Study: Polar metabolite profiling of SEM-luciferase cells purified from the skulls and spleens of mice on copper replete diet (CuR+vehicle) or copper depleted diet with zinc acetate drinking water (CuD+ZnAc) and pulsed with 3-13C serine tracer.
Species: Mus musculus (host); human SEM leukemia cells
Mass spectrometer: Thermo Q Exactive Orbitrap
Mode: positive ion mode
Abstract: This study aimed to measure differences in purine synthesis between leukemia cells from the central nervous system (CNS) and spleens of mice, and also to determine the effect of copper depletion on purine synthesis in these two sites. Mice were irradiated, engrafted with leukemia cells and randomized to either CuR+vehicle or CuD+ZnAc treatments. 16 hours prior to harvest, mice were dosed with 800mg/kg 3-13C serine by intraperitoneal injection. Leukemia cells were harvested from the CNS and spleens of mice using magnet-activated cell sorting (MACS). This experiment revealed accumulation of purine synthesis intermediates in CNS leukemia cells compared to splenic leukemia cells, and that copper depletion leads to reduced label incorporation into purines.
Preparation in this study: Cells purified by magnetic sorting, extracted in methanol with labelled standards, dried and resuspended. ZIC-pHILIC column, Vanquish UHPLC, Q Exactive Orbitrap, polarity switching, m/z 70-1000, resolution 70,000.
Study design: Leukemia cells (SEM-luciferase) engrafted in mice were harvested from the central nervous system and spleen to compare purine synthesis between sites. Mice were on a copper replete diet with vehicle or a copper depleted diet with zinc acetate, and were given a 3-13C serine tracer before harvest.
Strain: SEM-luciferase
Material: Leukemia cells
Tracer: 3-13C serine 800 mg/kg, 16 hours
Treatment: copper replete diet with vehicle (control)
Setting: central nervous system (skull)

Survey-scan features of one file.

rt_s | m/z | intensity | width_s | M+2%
707 | 530.000 | 1.6e5 | 14 | -
707 | 604.887 | 1.4e5 | 12 | -
707 | 186.148 | 1.2e5 | 21 | -
708 | 123.040 | 2.8e5 | 18 | -
708 | 289.971 | 1.5e5 | 13 | -
708 | 474.962 | 1.3e5 | 10 | -
709 | 712.187 | 4.5e5 | 16 | -
709 | 269.021 | 2.0e5 | 21 | -
709 | 352.071 | 1.6e5 | 25 | -
709 | 204.121 | 1.4e5 | 146 | -
709 | 407.008 | 1.3e5 | 6 | -
710 | 712.616 | 1.7e5 | 20 | -
710 | 848.988 | 1.7e5 | 9 | -
710 | 120.080 | 1.3e5 | 151 | -
711 | 292.972 | 1.2e6 | 14 | -
711 | 176.994 | 8.5e5 | 14 | -
711 | 314.952 | 3.1e5 | 14 | -
711 | 824.941 | 1.7e5 | 10 | -
711 | 135.080 | 1.2e5 | 29 | -
711 | 172.188 | 1.2e5 | 97 | -
712 | 766.822 | 2.9e5 | 31 | -
713 | 243.020 | 1.5e6 | 17 | -
713 | 225.013 | 8.8e5 | 17 | -
713 | 213.014 | 2.8e5 | 16 | -
713 | 830.309 | 1.5e5 | 7 | -
713 | 207.003 | 1.4e5 | 17 | -
713 | 178.070 | 1.2e5 | 30 | -
715 | 215.014 | 1.5e6 | 18 | -
715 | 378.047 | 1.1e6 | 18 | -
715 | 153.040 | 4.6e5 | 13 | -
715 | 127.038 | 4.5e5 | 16 | -
715 | 152.091 | 2.9e5 | 25 | -
715 | 829.228 | 1.8e5 | 38 | -
715 | 98.984 | 1.7e5 | 25 | -
716 | 180.086 | 7.4e5 | 72 | -
716 | 387.012 | 5.3e5 | 10 | -
716 | 184.066 | 2.8e5 | 46 | -
716 | 357.026 | 2.4e5 | 22 | -
716 | 831.059 | 2.2e5 | 29 | -
716 | 823.396 | 2.2e5 | 14 | -
716 | 172.096 | 1.2e5 | 16 | -
716 | 226.068 | 1.2e5 | 37 | -
717 | 383.003 | 8.6e5 | 14 | -
717 | 362.968 | 5.5e5 | 17 | -
717 | 443.279 | 3.1e5 | 110 | -
717 | 437.067 | 2.9e5 | 69 | -
717 | 823.564 | 2.9e5 | 16 | -
717 | 264.064 | 2.6e5 | 14 | -
717 | 398.974 | 2.3e5 | 15 | -
717 | 245.228 | 1.9e5 | 21 | -
717 | 358.013 | 1.8e5 | 18 | -
717 | 267.188 | 1.2e5 | 57 | -
718 | 206.053 | 6.5e5 | 21 | -
718 | 322.979 | 5.2e5 | 15 | -
718 | 830.724 | 3.4e5 | 30 | -
718 | 396.373 | 3.1e5 | 74 | -
718 | 663.419 | 3.0e5 | 45 | -
718 | 119.085 | 2.1e5 | 69 | -
718 | 705.762 | 1.7e5 | 13 | -
718 | 284.982 | 1.6e5 | 16 | -
718 | 994.486 | 1.4e5 | 22 | -
718 | 218.147 | 1.2e5 | 12 | -
718 | 154.044 | 1.2e5 | 27 | -
718 | 297.123 | 1.2e5 | 101 | -
719 | 176.139 | 7.0e5 | 100 | -
719 | 243.959 | 5.4e5 | 18 | -
719 | 628.032 | 3.5e5 | 12 | -
719 | 285.085 | 2.8e5 | 60 | -
719 | 830.477 | 2.5e5 | 25 | -
719 | 147.112 | 2.1e5 | 23 | -
719 | 706.622 | 1.7e5 | 20 | -
719 | 181.990 | 1.2e5 | 22 | -
720 | 266.043 | 1.7e5 | 14 | -
720 | 824.065 | 1.4e5 | 22 | -
722 | 830.892 | 3.0e5 | 23 | -
722 | 823.898 | 2.3e5 | 18 | -
722 | 298.176 | 1.9e5 | 18 | -
723 | 340.012 | 1.3e5 | 25 | -
723 | 269.203 | 1.3e5 | 31 | -
724 | 266.959 | 4.1e5 | 31 | -
724 | 766.590 | 2.9e5 | 12 | -
724 | 234.072 | 1.7e5 | 32 | -
724 | 249.018 | 1.4e5 | 13 | -
724 | 543.924 | 1.4e5 | 14 | -
724 | 354.971 | 1.3e5 | 102 | -
725 | 546.954 | 4.4e5 | 14 | -
725 | 766.668 | 2.5e5 | 22 | -
725 | 564.965 | 2.2e5 | 15 | -
725 | 966.953 | 2.1e5 | 9 | -
725 | 624.977 | 2.1e5 | 15 | -
725 | 364.186 | 1.8e5 | 17 | -
725 | 521.914 | 1.5e5 | 10 | -
725 | 823.956 | 1.2e5 | 7 | -
726 | 505.941 | 1.6e6 | 15 | -
726 | 505.927 | 1.3e6 | 12 | -
726 | 527.924 | 2.4e5 | 14 | -
726 | 522.954 | 2.0e5 | 14 | -
726 | 352.987 | 1.6e5 | 22 | -
726 | 370.995 | 1.3e5 | 14 | -
726 | 270.103 | 1.2e5 | 60 | -
727 | 112.050 | 7.4e5 | 17 | -
727 | 324.045 | 2.0e5 | 19 | -
729 | 404.003 | 6.0e5 | 21 | -
733 | 480.069 | 1.8e5 | 15 | -
734 | 263.080 | 8.4e5 | 13 | -
734 | 621.786 | 2.6e5 | 7 | -
734 | 252.066 | 2.1e5 | 14 | -
734 | 289.239 | 1.2e5 | 77 | -
735 | 328.061 | 1.1e6 | 10 | -
735 | 119.085 | 1.7e5 | 20 | -
735 | 542.025 | 1.2e5 | 8 | -
737 | 486.034 | 6.8e5 | 13 | -
737 | 711.901 | 3.1e5 | 10 | -
737 | 344.033 | 2.3e5 | 12 | -
737 | 711.976 | 1.5e5 | 8 | -
738 | 402.066 | 9.8e5 | 15 | -
738 | 407.021 | 4.8e5 | 15 | -
738 | 207.016 | 1.3e5 | 117 | -
739 | 351.134 | 1.8e5 | 12 | -
739 | 236.994 | 1.4e5 | 24 | -
744 | 185.128 | 1.1e6 | 5 | -
746 | 446.057 | 2.1e5 | 9 | -
747 | 309.029 | 3.1e5 | 182 | -
747 | 164.920 | 1.2e5 | 16 | -
748 | 334.063 | 2.5e5 | 12 | -
748 | 614.982 | 2.5e5 | 19 | -
748 | 988.742 | 2.4e5 | 42 | -
748 | 142.938 | 1.5e5 | 27 | -
749 | 357.233 | 3.5e5 | 26 | -
752 | 162.008 | 1.4e5 | 29 | -
753 | 933.808 | 2.0e5 | 15 | -
753 | 119.085 | 1.8e5 | 20 | -
754 | 988.505 | 2.3e5 | 28 | -
755 | 137.070 | 1.3e6 | 81 | -
755 | 70.065 | 3.9e5 | 19 | -
755 | 128.106 | 1.7e5 | 22 | -
755 | 163.107 | 1.5e5 | 24 | -
756 | 446.070 | 2.3e5 | 13 | -
756 | 988.564 | 2.2e5 | 16 | -
756 | 988.622 | 1.7e5 | 13 | -
756 | 213.119 | 1.6e5 | 16 | -
756 | 386.073 | 1.4e5 | 14 | -
756 | 988.921 | 1.2e5 | 14 | -
759 | 390.939 | 8.4e5 | 24 | -
759 | 412.919 | 2.2e5 | 21 | -
759 | 213.014 | 1.4e5 | 27 | -
760 | 255.091 | 3.7e5 | 68 | -
760 | 988.685 | 3.2e5 | 8 | -
760 | 177.086 | 1.4e5 | 27 | -
761 | 256.999 | 3.2e5 | 12 | -
761 | 274.024 | 1.5e5 | 13 | -
761 | 97.028 | 1.3e5 | 22 | -
762 | 988.800 | 2.5e5 | 15 | -
762 | 382.111 | 1.6e5 | 175 | -
763 | 656.054 | 2.0e5 | 13 | -
765 | 545.930 | 2.6e5 | 8 | -
766 | 204.031 | 1.7e5 | 12 | -
766 | 561.920 | 1.3e5 | 19 | -
767 | 598.033 | 1.1e6 | 13 | -
767 | 563.944 | 8.5e5 | 14 | 18
767 | 586.959 | 7.6e5 | 14 | 16
767 | 604.969 | 3.4e5 | 13 | -
767 | 562.960 | 3.1e5 | 14 | -
767 | 243.152 | 2.4e5 | 19 | -
767 | 602.989 | 2.1e5 | 15 | -
767 | 546.933 | 1.9e5 | 12 | -
767 | 186.021 | 1.9e5 | 14 | -
767 | 664.982 | 1.6e5 | 15 | -
767 | 540.990 | 1.4e5 | 9 | -
767 | 547.931 | 1.3e5 | 15 | -
767 | 152.053 | 1.3e5 | 16 | -
768 | 152.056 | 6.8e5 | 16 | -
769 | 404.987 | 9.6e5 | 14 | -
769 | 364.048 | 2.6e5 | 20 | -
769 | 422.013 | 2.2e5 | 16 | -
769 | 119.085 | 1.8e5 | 13 | -
769 | 445.009 | 1.2e5 | 23 | -
770 | 567.930 | 3.7e5 | 19 | -
770 | 581.007 | 1.8e5 | 13 | -
770 | 828.726 | 1.5e5 | 10 | -
772 | 988.564 | 2.8e5 | 9 | -
772 | 712.187 | 1.4e5 | 13 | -
773 | 307.065 | 3.1e5 | 13 | -
773 | 988.445 | 2.2e5 | 24 | -
774 | 366.048 | 1.1e6 | 17 | -
774 | 371.003 | 3.3e5 | 16 | -
774 | 331.015 | 2.0e5 | 17 | -
774 | 617.914 | 1.9e5 | 20 | -
774 | 190.137 | 1.7e5 | 30 | -
776 | 988.800 | 1.7e5 | 6 | -
784 | 144.101 | 2.0e5 | 26 | -
784 | 119.085 | 1.7e5 | 6 | -
787 | 477.034 | 4.0e5 | 13 | -
787 | 499.015 | 1.3e5 | 11 | -
796 | 367.075 | 1.3e6 | 180 | -
797 | 119.085 | 1.8e5 | 12 | -
797 | 142.938 | 1.6e5 | 30 | -
797 | 164.920 | 1.5e5 | 23 | -
797 | 165.087 | 1.3e5 | 30 | -
798 | 128.953 | 1.9e5 | 32 | -
801 | 142.947 | 1.2e5 | 37 | -
808 | 388.003 | 1.9e5 | 8 | -
808 | 457.294 | 1.6e5 | 44 | -
809 | 325.146 | 3.7e5 | 23 | -
809 | 429.264 | 2.8e5 | 110 | -
809 | 463.977 | 1.7e5 | 15 | -
810 | 366.022 | 8.0e5 | 24 | -
810 | 734.949 | 1.5e5 | 17 | -
810 | 712.044 | 1.4e5 | 14 | -
810 | 706.048 | 1.3e5 | 41 | -
811 | 122.081 | 2.8e5 | 164 | -
812 | 463.070 | 3.1e5 | 14 | -
812 | 322.088 | 2.7e5 | 13 | -
814 | 681.069 | 4.3e5 | 8 | -
814 | 73.902 | 3.2e5 | 9 | -
814 | 73.901 | 2.5e5 | 9 | -
814 | 425.117 | 2.2e5 | 9 | -
814 | 152.033 | 2.2e5 | 14 | -
814 | 441.109 | 1.6e5 | 10 | -
814 | 986.174 | 1.6e5 | 5 | -
814 | 186.148 | 1.3e5 | 93 | -
814 | 785.046 | 1.2e5 | 7 | -
815 | 660.139 | 7.1e5 | 10 | -
815 | 166.049 | 2.9e5 | 14 | -
815 | 469.101 | 2.3e5 | 12 | -
815 | 138.018 | 2.2e5 | 14 | -
815 | 383.110 | 1.5e5 | 7 | -
815 | 643.111 | 1.2e5 | 7 | -
816 | 240.046 | 5.7e5 | 13 | -
816 | 176.033 | 3.7e5 | 13 | -
816 | 710.475 | 2.8e5 | 13 | -
816 | 339.087 | 2.7e5 | 13 | -
816 | 268.037 | 2.5e5 | 14 | -
816 | 156.028 | 1.8e5 | 15 | -
816 | 174.039 | 1.4e5 | 9 | -
816 | 120.044 | 1.2e5 | 29 | -
816 | 216.193 | 1.2e5 | 43 | -
817 | 687.077 | 4.4e5 | 16 | -
817 | 222.036 | 2.8e5 | 13 | -
817 | 147.104 | 2.5e5 | 23 | -
817 | 555.113 | 2.1e5 | 13 | -
817 | 119.085 | 2.0e5 | 19 | -
817 | 617.789 | 1.8e5 | 21 | -
817 | 129.018 | 1.2e5 | 9 | -
818 | 449.311 | 1.8e5 | 164 | -
818 | 204.132 | 1.6e5 | 22 | -
818 | 299.076 | 1.5e5 | 15 | -
818 | 828.560 | 1.3e5 | 24 | -
818 | 131.085 | 1.3e5 | 120 | -
819 | 120.101 | 5.2e5 | 236 | -
819 | 827.891 | 2.3e5 | 24 | -
819 | 618.165 | 1.7e5 | 31 | -
820 | 714.442 | 8.1e5 | 29 | -
820 | 247.178 | 6.7e5 | 23 | -
820 | 715.027 | 4.1e5 | 6 | -
820 | 779.213 | 2.6e5 | 12 | -
820 | 147.120 | 2.4e5 | 17 | -
820 | 621.661 | 2.1e5 | 14 | -
820 | 419.059 | 2.0e5 | 64 | -
820 | 476.167 | 1.5e5 | 8 | -
820 | 381.995 | 1.2e5 | 21 | -
822 | 621.284 | 4.5e5 | 10 | -
822 | 234.072 | 1.6e5 | 37 | -
823 | 952.719 | 2.8e5 | 20 | -
823 | 659.867 | 2.6e5 | 9 | -
823 | 112.075 | 2.3e5 | 27 | -
823 | 857.141 | 1.7e5 | 33 | -
823 | 953.053 | 1.5e5 | 15 | -
823 | 512.113 | 1.3e5 | 7 | -
823 | 588.097 | 1.3e5 | 19 | -
824 | 779.760 | 5.2e5 | 38 | -
824 | 147.106 | 4.7e5 | 19 | -
824 | 709.614 | 3.1e5 | 17 | -
824 | 213.096 | 2.6e5 | 31 | -
824 | 952.274 | 2.2e5 | 14 | -
824 | 715.279 | 1.9e5 | 8 | -
824 | 147.160 | 1.5e5 | 20 | -
825 | 174.123 | 1.2e5 | 16 | -
825 | 147.122 | 1.2e5 | 13 | -
826 | 129.102 | 1.2e6 | 20 | -
826 | 191.102 | 6.4e5 | 19 | -
826 | 857.641 | 3.2e5 | 8 | -
826 | 293.208 | 2.9e5 | 13 | -
826 | 130.091 | 1.5e5 | 14 | -
826 | 780.126 | 1.4e5 | 13 | -
826 | 713.190 | 1.3e5 | 21 | -
826 | 289.239 | 1.3e5 | 44 | -
827 | 714.860 | 1.3e6 | 24 | -
827 | 358.184 | 4.9e5 | 15 | -
827 | 857.441 | 4.3e5 | 20 | -
827 | 952.497 | 3.4e5 | 15 | -
827 | 952.608 | 2.7e5 | 10 | -
827 | 154.123 | 2.4e5 | 20 | -
827 | 780.033 | 1.7e5 | 13 | -
829 | 714.693 | 1.3e6 | 34 | -
829 | 714.776 | 1.1e6 | 29 | -
829 | 128.070 | 6.6e5 | 70 | -
829 | 189.178 | 6.1e5 | 53 | -
829 | 257.227 | 4.7e5 | 65 | -
829 | 952.387 | 3.5e5 | 6 | -
829 | 952.943 | 2.2e5 | 17 | -
829 | 359.147 | 1.7e5 | 13 | -
829 | 112.112 | 1.4e5 | 26 | -
829 | 160.180 | 1.3e5 | 53 | -
829 | 85.084 | 1.2e5 | 21 | -
830 | 779.578 | 8.2e5 | 16 | -
830 | 191.076 | 8.0e5 | 22 | -
830 | 779.396 | 6.8e5 | 14 | -
830 | 714.359 | 3.5e5 | 23 | -
830 | 715.195 | 2.7e5 | 19 | -
830 | 343.279 | 1.7e5 | 45 | -
830 | 617.914 | 1.6e5 | 16 | -
830 | 660.022 | 1.6e5 | 9 | -
830 | 206.053 | 1.4e5 | 58 | -
830 | 714.275 | 1.3e5 | 26 | -
830 | 129.138 | 1.3e5 | 45 | -
830 | 993.482 | 1.3e5 | 16 | -
831 | 146.165 | 1.3e6 | 47 | -
831 | 714.526 | 1.1e6 | 29 | -
831 | 169.094 | 7.4e5 | 21 | -
831 | 101.107 | 1.3e5 | 21 | -
832 | 245.227 | 8.5e5 | 23 | -
832 | 303.202 | 1.3e5 | 16 | -
833 | 156.076 | 1.4e6 | 35 | -
833 | 714.943 | 7.9e5 | 30 | -
833 | 857.542 | 3.9e5 | 14 | -
833 | 828.559 | 1.4e5 | 43 | -
834 | 714.610 | 1.5e6 | 33 | -
834 | 779.669 | 6.6e5 | 23 | -
834 | 779.305 | 5.0e5 | 21 | -
834 | 399.122 | 3.7e5 | 27 | -
834 | 779.213 | 2.0e5 | 9 | -
834 | 231.065 | 1.3e5 | 27 | -
834 | 289.034 | 1.2e5 | 19 | -
836 | 857.241 | 3.4e5 | 20 | -
836 | 659.790 | 2.8e5 | 26 | -
836 | 659.714 | 2.3e5 | 24 | -
839 | 659.637 | 2.3e5 | 15 | -
839 | 119.085 | 1.9e5 | 9 | -
839 | 164.008 | 1.2e5 | 177 | -
840 | 779.487 | 6.9e5 | 28 | -
840 | 715.111 | 3.6e5 | 26 | -
840 | 779.944 | 3.3e5 | 6 | -
841 | 779.851 | 5.0e5 | 8 | -
841 | 857.341 | 3.7e5 | 5 | -
841 | 710.331 | 2.7e5 | 21 | -
841 | 413.370 | 1.2e5 | 56 | -
843 | 366.048 | 4.3e5 | 19 | -
843 | 618.041 | 1.3e5 | 13 | -
843 | 712.044 | 1.2e5 | 9 | -
844 | 780.033 | 2.0e5 | 13 | -
844 | 371.003 | 1.3e5 | 14 | -
845 | 175.108 | 4.2e5 | 13 | -
845 | 659.945 | 2.1e5 | 19 | -
845 | 119.085 | 1.9e5 | 8 | -
846 | 712.187 | 1.4e5 | 20 | -
848 | 175.109 | 5.8e5 | 28 | -
848 | 710.857 | 1.3e5 | 10 | -
851 | 157.169 | 2.2e5 | 194 | -
851 | 710.618 | 1.4e5 | 12 | -
852 | 175.124 | 6.1e5 | 26 | -
852 | 119.085 | 1.8e5 | 8 | -
852 | 175.182 | 1.8e5 | 27 | -
852 | 175.058 | 1.8e5 | 8 | -
853 | 175.147 | 1.3e5 | 77 | -
853 | 177.118 | 1.2e5 | 29 | -
854 | 779.211 | 1.5e5 | 8 | -
854 | 993.483 | 1.2e5 | 34 | -
855 | 158.092 | 1.5e6 | 27 | -
855 | 70.065 | 4.2e5 | 14 | -
855 | 709.758 | 4.0e5 | 20 | -
855 | 175.131 | 2.1e5 | 30 | -
855 | 138.105 | 1.7e5 | 24 | -
855 | 349.214 | 1.3e5 | 14 | -
857 | 712.044 | 2.1e5 | 15 | -
857 | 618.039 | 1.7e5 | 12 | -
857 | 127.097 | 1.7e5 | 24 | -
857 | 213.073 | 1.3e5 | 17 | -
858 | 197.100 | 1.3e6 | 26 | -
858 | 130.097 | 7.2e5 | 27 | -
858 | 219.106 | 3.6e5 | 24 | -
858 | 157.108 | 2.0e5 | 30 | -
859 | 428.011 | 9.0e5 | 17 | -
859 | 179.090 | 1.4e5 | 19 | -
859 | 117.113 | 1.4e5 | 62 | -
859 | 112.086 | 1.2e5 | 33 | -
859 | 371.193 | 1.2e5 | 9 | -
860 | 219.080 | 4.3e5 | 24 | -
860 | 175.128 | 4.3e5 | 28 | -
860 | 175.179 | 2.8e5 | 23 | -
860 | 253.090 | 1.3e5 | 26 | -
861 | 184.129 | 2.3e5 | 27 | -
861 | 175.133 | 2.2e5 | 14 | -
861 | 119.085 | 2.2e5 | 10 | -
861 | 207.107 | 1.6e5 | 21 | -
861 | 175.102 | 1.6e5 | 20 | -
862 | 715.027 | 2.7e5 | 5 | -
862 | 175.103 | 1.8e5 | 20 | -
862 | 429.015 | 1.6e5 | 17 | -
865 | 175.112 | 9.9e5 | 23 | -
